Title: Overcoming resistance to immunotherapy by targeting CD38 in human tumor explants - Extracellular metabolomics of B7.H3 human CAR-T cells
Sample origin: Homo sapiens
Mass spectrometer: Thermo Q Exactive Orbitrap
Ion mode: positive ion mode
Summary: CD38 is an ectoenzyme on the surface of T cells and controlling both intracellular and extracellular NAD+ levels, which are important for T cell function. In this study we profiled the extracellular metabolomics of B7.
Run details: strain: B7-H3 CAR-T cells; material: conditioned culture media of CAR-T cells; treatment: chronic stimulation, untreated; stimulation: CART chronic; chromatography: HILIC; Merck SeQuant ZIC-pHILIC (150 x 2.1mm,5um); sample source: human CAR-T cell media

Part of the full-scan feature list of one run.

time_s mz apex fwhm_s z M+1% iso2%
205 185.082 3.8e5 17 - - -
205 256.093 3.5e5 30 - - -
206 430.099 4.7e5 8 - - -
206 327.098 4.1e5 26 - - -
207 326.125 1.7e6 9 - - -
207 325.129 4.0e5 8 - - -
209 88.076 3.4e6 19 - - -
209 121.076 8.6e5 27 - - -
209 274.092 7.1e5 17 - - -
209 185.100 5.1e5 14 - - -
210 110.079 2.5e6 6 - - -
210 221.103 2.1e6 17 - - -
210 343.131 2.0e6 9 1 18 -
210 127.080 1.2e6 12 - - -
210 245.150 1.1e6 22 - - -
210 258.097 7.5e5 17 - - -
210 286.104 7.1e5 12 - - -
210 233.092 5.9e5 22 - - -
210 342.135 5.4e5 10 - - -
210 160.133 5.3e5 16 - - -
210 254.064 4.2e5 10 - - -
211 127.048 1.3e6 14 - - -
211 144.066 1.2e6 15 - - -
211 168.085 8.9e5 13 - - -
211 265.118 7.4e5 22 - - -
211 120.068 5.7e5 15 - - -
211 239.066 4.7e5 27 - - -
212 127.091 2.9e6 17 - - -
212 201.087 1.9e6 16 1 14 -
212 285.125 1.3e6 9 - - -
212 154.061 8.7e5 17 - - -
212 186.090 7.9e5 14 - - -
212 150.066 7.4e5 16 - - -
212 205.064 4.9e5 22 - - -
212 234.085 3.8e5 23 - - -
212 120.056 3.5e5 15 - - -
213 95.060 3.6e6 6 - - -
213 171.094 1.2e6 17 - - -
213 154.086 4.7e5 37 - - -
214 242.114 2.8e6 36 - - -
214 222.097 2.5e6 16 - - -
214 224.053 6.2e5 15 - - -
214 268.082 6.1e5 15 - - -
214 154.050 5.0e5 27 - - -
216 128.071 1.6e6 62 - - -
216 285.108 1.1e6 24 - - -
216 188.092 8.7e5 19 - - -
216 268.118 7.7e5 23 - - -
216 150.103 6.4e5 28 - - -
216 200.103 6.2e5 13 - - -
216 187.096 4.6e5 17 - - -
216 305.086 3.6e5 16 - - -
217 377.146 2.5e6 21 1 20 -
217 137.046 2.0e6 16 - - -
217 245.066 1.5e6 14 - - -
217 289.103 1.4e6 14 - - -
217 142.086 5.9e5 16 - - -
217 138.019 4.8e5 13 - - -
217 120.044 4.8e5 20 - - -
217 482.215 3.6e5 6 - - -
218 229.118 2.6e6 22 1 10 -
218 187.060 2.3e6 16 - - -
218 170.072 1.5e6 17 - - -
218 146.027 1.3e6 24 - - -
218 127.094 9.5e5 21 - - -
218 112.112 5.2e5 17 - - -
218 243.117 4.7e5 24 - - -
219 182.045 7.5e5 12 - - -
219 251.055 4.7e5 19 - - -
219 114.068 4.1e5 14 - - -
219 110.073 4.0e5 16 - - -
220 86.060 1.0e6 37 - - -
220 169.050 8.6e5 13 - - -
220 121.040 7.6e5 14 - - -
220 170.096 5.7e5 7 - - -
220 248.076 3.7e5 41 - - -
220 152.066 3.7e5 16 - - -
220 127.099 3.6e5 12 - - -
221 127.126 1.1e6 15 - - -
221 362.152 8.2e5 14 - - -
221 170.140 8.1e5 9 - - -
221 127.096 6.6e5 21 - - -
221 73.040 5.5e5 12 - - -
221 102.066 5.3e5 10 - - -
221 361.155 3.5e5 10 - - -
223 116.046 8.4e5 13 - - -
224 145.072 2.2e6 15 - - -
224 248.139 4.6e5 21 - - -
224 283.122 4.1e5 94 - - -
224 322.103 3.6e5 37 - - -
225 124.076 3.1e6 16 - - -
225 118.123 1.3e6 15 - - -
225 139.050 7.3e5 26 - - -
225 118.065 6.4e5 16 - - -
225 392.288 4.1e5 81 - - -
225 115.039 3.9e5 17 - - -
225 106.065 3.4e5 13 - - -
226 196.078 3.2e6 16 1 10 -
226 274.055 2.9e6 16 - - -
226 346.144 1.4e6 13 - - -
